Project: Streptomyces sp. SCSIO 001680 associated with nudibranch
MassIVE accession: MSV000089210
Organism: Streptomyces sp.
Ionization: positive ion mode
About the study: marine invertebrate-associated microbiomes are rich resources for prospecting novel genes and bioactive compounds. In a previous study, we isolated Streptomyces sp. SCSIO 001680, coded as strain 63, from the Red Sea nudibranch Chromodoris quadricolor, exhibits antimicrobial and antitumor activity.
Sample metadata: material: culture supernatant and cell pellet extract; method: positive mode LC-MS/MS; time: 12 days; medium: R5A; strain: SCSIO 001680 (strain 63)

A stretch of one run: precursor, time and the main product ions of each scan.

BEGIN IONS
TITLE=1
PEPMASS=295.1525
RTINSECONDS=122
120.151 100
166.138 57
295.152 19
186.138 8
131.115 5
END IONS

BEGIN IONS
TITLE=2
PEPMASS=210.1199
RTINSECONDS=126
210.119 100
123.080 14
70.165 5
END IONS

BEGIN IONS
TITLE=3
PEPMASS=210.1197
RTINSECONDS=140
210.119 100
123.080 12
70.166 5
END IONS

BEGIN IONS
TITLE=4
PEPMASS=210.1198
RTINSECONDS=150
210.119 100
123.080 10
70.165 5
END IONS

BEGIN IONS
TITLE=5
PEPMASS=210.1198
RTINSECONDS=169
210.119 100
123.080 10
70.166 5
END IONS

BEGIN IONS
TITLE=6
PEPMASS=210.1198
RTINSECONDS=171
210.119 100
123.081 11
70.165 5
END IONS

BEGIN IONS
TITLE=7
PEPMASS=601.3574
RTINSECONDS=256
601.354 100
201.165 89
183.160 17
165.155 14
138.154 5
END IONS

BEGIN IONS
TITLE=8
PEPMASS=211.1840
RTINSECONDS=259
211.184 100
154.130 19
183.196 11
END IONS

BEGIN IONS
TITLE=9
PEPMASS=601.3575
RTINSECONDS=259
601.355 100
201.165 82
183.160 16
165.155 14
283.154 11
138.153 5
END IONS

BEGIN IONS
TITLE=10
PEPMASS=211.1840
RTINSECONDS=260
211.184 100
70.166 28
154.130 17
138.190 9
114.166 5
END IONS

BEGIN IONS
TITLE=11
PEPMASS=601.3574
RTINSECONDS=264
601.355 100
201.166 92
183.160 19
165.155 15
283.154 13
401.252 9
138.154 6
112.115 5
END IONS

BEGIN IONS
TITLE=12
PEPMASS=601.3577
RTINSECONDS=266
201.165 100
601.355 99
183.160 22
165.155 15
283.154 12
401.250 9
138.155 7
112.114 5
END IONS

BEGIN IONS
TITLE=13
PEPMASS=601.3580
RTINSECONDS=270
201.165 100
601.353 96
183.160 21
165.155 15
283.153 13
154.143 12
401.250 12
138.154 8
112.113 5
END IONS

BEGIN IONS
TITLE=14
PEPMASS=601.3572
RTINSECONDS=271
601.356 100
201.166 99
183.160 22
165.155 16
283.154 15
154.143 11
138.154 6
112.114 4
END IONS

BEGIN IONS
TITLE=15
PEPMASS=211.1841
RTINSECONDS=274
211.183 100
70.166 21
98.142 13
138.190 8
114.165 5
END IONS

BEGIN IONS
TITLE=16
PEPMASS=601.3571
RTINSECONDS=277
601.355 100
201.166 95
183.160 21
165.155 16
154.143 14
283.154 13
401.251 12
138.154 7
112.114 6
END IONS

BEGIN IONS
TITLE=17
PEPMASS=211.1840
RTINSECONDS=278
211.183 100
154.130 6
183.196 5
END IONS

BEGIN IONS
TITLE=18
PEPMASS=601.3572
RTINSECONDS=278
601.355 100
201.165 73
183.160 17
165.155 13
154.143 10
283.154 10
401.251 9
138.154 6
112.114 4
END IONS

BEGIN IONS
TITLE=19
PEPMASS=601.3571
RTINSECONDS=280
201.166 100
601.356 90
183.160 21
165.155 16
100.120 13
283.155 13
154.143 12
401.250 10
138.154 7
112.114 5
END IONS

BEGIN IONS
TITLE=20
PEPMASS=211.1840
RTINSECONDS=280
211.184 100
70.166 25
98.142 13
86.186 8
114.165 6
138.191 6
END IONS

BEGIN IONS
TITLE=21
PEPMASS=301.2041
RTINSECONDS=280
201.166 100
100.120 69
112.113 17
165.156 15
138.154 14
202.169 7
END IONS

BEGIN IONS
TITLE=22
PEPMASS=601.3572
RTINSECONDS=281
601.356 100
201.165 99
183.160 24
165.155 16
154.143 13
283.155 13
401.251 11
138.154 8
112.114 6
END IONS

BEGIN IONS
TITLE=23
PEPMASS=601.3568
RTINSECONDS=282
601.356 100
201.165 98
183.160 23
165.155 19
100.120 15
283.154 14
154.143 13
401.251 13
138.154 6
112.114 5
END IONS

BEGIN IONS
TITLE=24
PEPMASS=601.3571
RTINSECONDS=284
201.165 100
601.356 89
183.160 20
165.155 16
100.120 15
154.143 13
283.155 11
401.251 11
168.154 9
138.155 6
112.114 4
219.173 3
END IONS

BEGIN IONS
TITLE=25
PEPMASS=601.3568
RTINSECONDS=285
201.166 100
601.356 94
183.160 20
165.155 16
100.121 16
283.155 12
154.143 12
168.154 12
401.252 10
185.176 8
138.154 6
219.172 5
112.114 5
267.162 4
END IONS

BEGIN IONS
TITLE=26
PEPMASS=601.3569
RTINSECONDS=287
201.165 100
601.355 95
183.160 21
100.120 16
165.155 16
283.154 12
154.142 12
401.252 12
168.154 8
138.154 7
112.114 6
END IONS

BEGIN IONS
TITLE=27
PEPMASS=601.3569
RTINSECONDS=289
601.356 100
201.166 96
183.160 20
165.155 16
283.154 13
100.120 13
154.143 12
401.252 11
138.154 7
112.114 4
END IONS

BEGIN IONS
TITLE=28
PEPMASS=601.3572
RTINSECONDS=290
601.355 100
201.165 94
183.160 22
165.155 16
100.120 15
401.250 12
283.154 11
154.143 11
168.154 6
138.154 6
112.113 5
END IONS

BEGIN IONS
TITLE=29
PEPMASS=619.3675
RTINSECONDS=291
201.166 100
619.366 97
301.162 27
283.154 23
219.172 12
165.155 10
401.252 7
423.235 5
END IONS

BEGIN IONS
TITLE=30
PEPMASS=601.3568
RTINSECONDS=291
601.356 100
201.166 99
183.160 21
165.155 15
100.120 15
154.143 13
283.154 12
401.251 11
138.154 7
112.114 5
140.132 3
END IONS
